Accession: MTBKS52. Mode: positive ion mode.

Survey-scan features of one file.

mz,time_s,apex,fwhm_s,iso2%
126.962,608,7.0e0,6,-
487.240,608,5.1e0,4,-
112.018,609,8.9e1,20,-
128.957,609,6.6e1,8,-
111.523,609,3.0e1,15,-
100.018,609,6.1e0,5,-
1178.689,609,4.1e0,5,-
141.966,610,7.4e1,6,-
143.964,610,2.5e1,3,-
158.006,610,1.0e1,3,-
109.102,610,4.1e0,5,-
139.994,611,4.0e1,5,-
114.975,611,1.1e1,6,-
112.962,611,1.8e1,5,-
192.184,612,6.1e0,5,-
186.969,612,5.4e1,5,-
1032.537,613,4.1e1,8,-
308.111,613,9.3e0,4,-
191.187,613,6.9e1,10,-
111.983,613,1.8e1,5,-
360.315,614,2.6e1,4,-
275.875,614,5.3e0,5,-
111.527,614,2.1e1,5,-
121.108,614,1.4e1,5,-
135.120,615,8.3e1,7,-
243.222,615,2.8e1,7,-
126.971,615,9.1e0,6,-
839.274,615,5.1e0,4,-
571.246,615,3.4e1,4,-
156.998,615,1.0e1,3,-
673.333,615,9.1e0,5,-
677.391,616,7.6e1,4,-
367.157,616,1.2e2,5,-
128.956,616,5.1e1,8,-
731.302,617,1.2e2,5,-
261.230,617,1.0e2,7,-
704.320,617,4.4e1,4,-
154.999,617,2.8e1,5,-
779.282,617,1.9e1,2,-
261.226,617,9.2e1,6,-
366.153,617,7.5e1,5,-
113.016,617,1.4e1,3,-
660.386,618,6.7e1,5,-
365.640,618,1.1e1,6,-
697.448,618,9.1e0,5,-
660.373,619,7.5e1,8,-
368.157,619,6.4e1,8,-
145.948,619,1.6e1,3,-
876.206,619,5.1e0,4,-
182.984,619,2.1e1,3,-
165.996,619,1.1e1,4,-
707.812,619,8.1e0,6,-
705.821,620,2.0e1,4,-
229.156,620,1.3e1,3,-
279.230,620,1.1e1,4,-
114.077,620,1.1e1,3,-
695.415,621,1.2e2,12,-
382.279,621,6.0e1,7,-
186.963,621,5.4e1,11,-
144.985,621,1.0e1,3,-
241.900,621,2.1e1,4,-
112.972,621,1.4e1,6,-
393.635,621,5.1e0,2,-
701.369,622,5.4e1,4,-
143.963,622,2.8e1,5,-
576.247,622,1.3e1,3,-
571.245,622,3.9e1,3,-
367.665,622,3.7e1,2,-
575.291,622,1.0e1,4,-
545.234,622,9.1e0,4,-
101.071,623,1.0e1,4,-
487.236,623,7.1e0,4,-
335.265,623,1.2e2,14,-
100.510,623,3.1e1,4,-
1376.779,623,9.1e0,4,-
1705.357,623,6.1e0,4,-
732.322,624,3.8e1,4,-
169.981,624,2.1e1,4,-
112.516,624,1.9e1,5,-
186.967,625,4.5e1,3,-
184.992,625,2.6e1,3,-
1152.666,625,1.6e1,3,-
114.972,625,1.3e1,4,-
128.957,626,4.8e1,4,-
115.967,626,3.1e1,12,-
286.623,626,1.9e1,3,-
478.269,627,2.0e1,4,-
117.959,627,1.1e1,6,-
176.968,627,6.1e0,4,-
492.275,627,6.3e1,4,-
112.520,627,2.3e1,7,-
541.339,627,1.5e1,3,-
112.953,627,1.5e1,6,-
130.975,628,3.8e1,5,-
640.214,628,8.1e0,4,-
576.218,628,8.9e0,6,-
158.969,629,1.2e2,14,-
191.185,629,1.4e1,5,-
110.022,629,3.7e1,9,-
147.971,629,5.1e0,5,-
540.311,630,5.8e1,5,-
113.964,630,5.6e1,5,-
333.151,630,1.0e1,6,-
186.966,630,5.8e1,5,-
111.988,631,2.2e1,5,-
417.241,631,5.1e0,4,-
492.281,631,7.1e1,5,-
795.188,631,7.1e0,5,-
253.209,632,1.2e1,4,-
367.153,632,5.7e1,4,-
144.974,632,8.1e0,4,-
574.206,633,1.0e1,4,-
652.262,633,9.3e0,5,-
705.874,634,1.6e1,3,-
130.971,634,4.8e1,37,-
158.009,634,8.1e0,5,-
540.319,635,4.7e1,2,-
143.969,635,2.4e1,4,-
293.213,635,2.3e1,4,-
145.952,635,2.0e1,6,-
113.020,635,1.9e1,2,-
157.008,635,1.5e1,2,-
731.300,636,9.3e1,7,-
354.286,636,7.9e1,3,-
145.925,636,8.4e0,7,-
477.291,637,1.2e2,5,-
336.272,637,1.6e1,4,-
100.511,637,3.9e1,12,-
515.327,637,3.6e1,4,-
113.968,638,6.8e1,12,-
186.961,638,4.3e1,4,-
111.523,638,2.8e1,13,-
141.019,638,9.1e0,4,-
182.982,638,2.5e1,4,-
112.963,639,1.3e1,6,-
652.240,639,6.6e0,3,-
101.074,639,1.3e1,6,-
100.017,639,1.1e1,5,-
112.956,639,8.8e0,3,-
695.425,640,8.6e1,5,-
367.154,640,5.4e1,7,-
112.521,640,1.7e1,6,-
262.227,640,1.3e1,3,-
117.960,640,1.3e1,5,-
540.305,640,4.6e1,5,-
677.351,640,1.4e1,4,-
879.244,640,5.1e0,4,-
520.322,641,8.4e1,6,-
143.965,642,2.7e1,9,-
366.161,642,1.0e1,4,-
165.982,642,1.3e1,4,-
110.519,642,8.1e0,5,-
413.192,642,5.1e0,6,-
158.967,643,1.1e2,42,-
104.104,643,5.6e0,6,-
137.981,643,6.8e0,4,-
112.018,644,8.9e1,20,-
595.299,644,5.9e1,4,-
577.287,644,3.2e1,3,-
145.951,644,1.6e1,4,-
139.994,644,4.8e1,9,-
114.023,645,6.1e0,5,-
101.502,646,4.2e0,3,-
111.981,647,2.3e1,4,-
143.970,647,2.8e1,5,-
113.017,647,1.5e1,12,-
155.011,648,1.2e1,5,-
672.213,648,5.1e0,5,-
100.510,648,3.8e1,16,-
618.291,648,1.4e1,4,-
854.501,648,1.1e1,5,-
138.969,649,7.1e0,4,-
184.988,649,3.1e1,4,-
1017.558,649,2.0e1,4,-
146.977,649,6.1e0,4,-
109.022,650,4.1e0,3,-
128.957,650,5.3e1,10,-
101.071,650,1.3e1,6,-
201.020,650,6.1e0,7,-
142.987,651,9.7e0,4,-
143.963,651,2.8e1,7,-
141.967,652,8.5e1,15,-
186.965,652,5.5e1,4,-
101.508,652,9.8e0,4,-
110.518,652,7.1e0,4,-
494.325,652,2.4e1,4,-
1222.259,653,3.0e0,5,-
112.955,654,9.9e0,3,-
393.223,654,4.1e0,4,-
278.232,655,1.0e2,6,-
128.953,655,4.8e1,4,-
111.984,655,2.0e1,3,-
114.017,655,4.8e0,5,-
100.014,655,9.1e0,4,-
348.143,656,2.7e1,4,-
109.101,656,4.1e0,4,-
1017.553,657,3.2e1,5,-
112.520,657,1.7e1,4,-
139.994,657,5.2e1,7,-
115.967,657,3.4e1,7,-
107.080,657,4.0e0,7,-
145.976,658,1.0e1,3,-
113.017,659,1.8e1,3,-
110.020,660,4.5e1,46,-
159.967,660,1.1e1,7,-
114.075,660,8.1e0,5,-
125.981,660,7.1e0,5,-
128.957,661,5.0e1,13,-
111.985,661,1.8e1,4,-
243.896,661,1.0e1,6,-
112.969,661,1.0e1,13,-
1461.365,661,7.1e0,4,-
432.896,661,7.1e0,4,-
102.038,661,5.7e0,6,-
141.969,662,7.9e1,8,-
351.149,662,3.2e1,4,-
101.073,662,1.2e1,4,-
733.336,663,1.1e1,4,-
333.126,664,1.2e1,4,-
117.934,664,4.1e0,5,-
184.994,665,3.6e1,5,-
111.526,665,3.2e1,5,-
115.969,665,3.0e1,10,-
100.510,666,3.8e1,22,-
113.017,667,2.3e1,7,-
113.968,668,6.2e1,31,-
291.191,668,1.4e1,4,-
114.963,668,5.0e0,4,-
139.992,668,5.3e1,13,-
145.957,668,1.4e1,6,-
124.966,668,8.1e0,3,-
111.522,669,3.1e1,6,-
140.998,670,2.2e1,7,-
263.230,670,1.2e1,4,-
500.294,672,5.4e1,7,-
240.105,672,4.3e1,5,-
288.633,672,3.6e1,6,-
649.180,673,1.3e1,5,-
184.997,673,2.2e1,4,-
532.240,673,1.2e1,7,-
412.225,674,4.9e1,4,-
366.382,674,1.4e1,4,-
114.974,674,1.0e1,4,-
111.521,675,2.7e1,4,-
112.518,675,1.9e1,14,-
281.100,675,1.9e1,7,-
293.228,675,9.1e0,4,-
506.276,676,7.8e1,6,-
412.214,676,4.4e1,6,-
302.985,676,2.5e1,6,-
564.197,676,1.5e1,5,-
561.389,676,1.4e1,3,-
354.277,677,5.0e1,5,-
1010.508,677,4.9e1,6,-
100.507,677,2.7e1,6,-
982.570,677,7.5e1,5,-
452.251,677,6.4e1,11,-
113.964,677,4.0e1,4,-
1047.566,677,2.0e1,5,-
140.964,677,1.1e1,4,-
115.971,678,2.7e1,6,-
480.301,678,5.1e1,5,-
600.206,678,1.9e1,4,-
1041.594,678,1.7e1,4,-
497.323,679,8.4e1,6,-
117.965,679,1.2e1,4,-
559.184,680,8.1e1,6,-
546.374,680,7.1e1,4,-
114.076,680,1.1e1,4,-
528.256,680,6.1e1,3,-
532.354,680,6.0e1,6,-
461.192,680,2.3e1,4,-
1062.464,680,2.2e1,5,-
140.987,680,1.0e1,3,-
558.180,681,1.0e2,11,-
533.368,681,2.5e1,6,-
241.890,681,2.2e1,4,-
991.530,681,1.7e1,5,-
1024.612,681,3.1e1,5,-
506.266,682,8.2e1,4,-
335.262,682,7.5e1,8,-
1010.521,682,5.8e1,4,-
112.960,682,1.3e1,5,-
186.969,683,4.3e1,6,-
540.157,683,1.1e1,5,-
506.251,683,6.2e1,5,-
559.182,683,5.9e1,3,-
184.991,683,3.6e1,8,-
300.978,683,2.1e1,4,-
469.235,684,1.0e2,4,-
1079.487,684,1.3e1,4,-
993.604,684,1.1e1,7,-
113.963,684,3.0e1,5,-
563.194,684,2.8e1,7,-
546.364,685,9.7e1,11,-
338.285,685,2.3e1,4,-
1139.458,685,1.6e1,3,-
100.013,685,1.0e1,3,-
634.220,685,2.6e1,3,-
702.355,685,1.4e1,4,-
561.270,686,8.9e1,11,-
141.966,686,5.4e1,3,-
515.311,686,1.6e1,6,-
521.860,686,1.3e1,4,-
145.934,686,1.0e1,4,-
337.282,687,7.7e1,7,-
263.238,687,1.7e1,5,-
580.284,688,1.0e2,6,-
596.322,688,7.2e1,4,-
354.278,688,6.5e1,3,-
113.019,688,2.0e1,9,-
538.736,688,7.1e0,6,-
137.971,688,1.3e1,5,-
101.070,689,1.5e1,6,-
639.203,689,1.5e1,5,-
140.963,689,8.0e0,7,-
412.203,689,2.7e1,6,-
338.309,689,1.4e1,4,-
601.268,690,9.7e1,8,-
632.201,690,7.9e1,4,-
184.989,690,2.8e1,6,-
169.991,690,1.3e1,12,-
636.208,691,5.0e1,5,-
143.967,691,3.1e1,7,-
1156.623,691,1.2e1,5,-
261.228,691,8.0e1,7,-
569.253,691,3.8e1,4,-
619.273,691,3.6e1,6,-
533.368,691,3.4e1,5,-
560.388,691,2.7e1,6,-
100.507,692,4.5e1,7,-
460.291,692,4.2e1,7,-
165.993,692,2.2e1,5,-
130.969,692,2.4e1,4,-
634.204,693,4.5e1,5,-
628.231,693,1.4e1,6,-
199.989,693,9.1e0,4,-
139.995,693,5.0e1,4,-
172.001,693,6.1e0,3,-
1051.639,694,5.4e1,4,-
287.638,694,2.4e1,6,-
141.004,694,2.0e1,5,-
596.309,694,6.4e1,5,-
114.071,694,7.1e0,4,-
511.257,695,3.3e1,4,-
533.345,695,3.5e1,11,-
546.377,696,1.0e2,8,-
115.967,696,2.9e1,4,-
1051.652,696,7.2e1,5,-
243.217,696,2.7e1,5,-
560.359,696,2.5e1,5,-
241.208,696,1.7e1,5,-
1024.648,697,2.1e1,4,-
535.214,697,1.7e1,3,-
532.356,697,9.1e1,5,-
262.231,697,2.5e1,2,-
1076.523,697,1.4e1,3,-
179.001,697,5.1e0,3,-
300.994,698,1.6e1,4,-
240.103,698,1.4e1,4,-
505.256,698,8.0e1,6,-
302.982,698,1.3e1,5,-
155.010,699,3.0e1,6,-
663.117,699,8.1e0,6,-
113.972,699,6.3e1,3,-
128.956,700,4.4e1,12,-
114.075,700,1.8e1,5,-
112.516,700,1.6e1,5,-
532.350,701,1.0e2,4,-
261.226,701,8.6e1,7,-
130.971,701,3.4e1,5,-
1033.504,701,1.7e1,6,-
101.068,701,1.6e1,4,-
143.966,701,3.8e1,6,-
1102.806,701,1.0e1,4,-
100.509,702,3.8e1,4,-
260.208,702,1.0e1,4,-
507.274,703,1.1e2,6,-
610.235,703,1.3e1,3,-
182.979,703,3.5e1,6,-
1043.557,703,7.1e0,3,-
141.968,704,6.7e1,9,-
113.969,704,5.8e1,2,-
111.522,704,3.3e1,23,-
455.099,704,7.1e0,4,-
661.138,705,1.0e1,4,-
1011.563,705,3.0e1,5,-
505.272,706,7.6e1,4,-
113.967,706,5.3e1,3,-
492.319,706,5.1e0,5,-
579.299,706,1.2e2,4,-
471.129,706,2.9e1,3,-
186.968,707,4.0e1,8,-
100.010,707,1.0e1,6,-
489.258,707,6.9e1,5,-
100.507,707,4.0e1,4,-
128.956,707,3.6e1,7,-
101.072,707,1.9e1,7,-
166.013,707,1.0e1,4,-
138.983,708,1.2e1,5,-
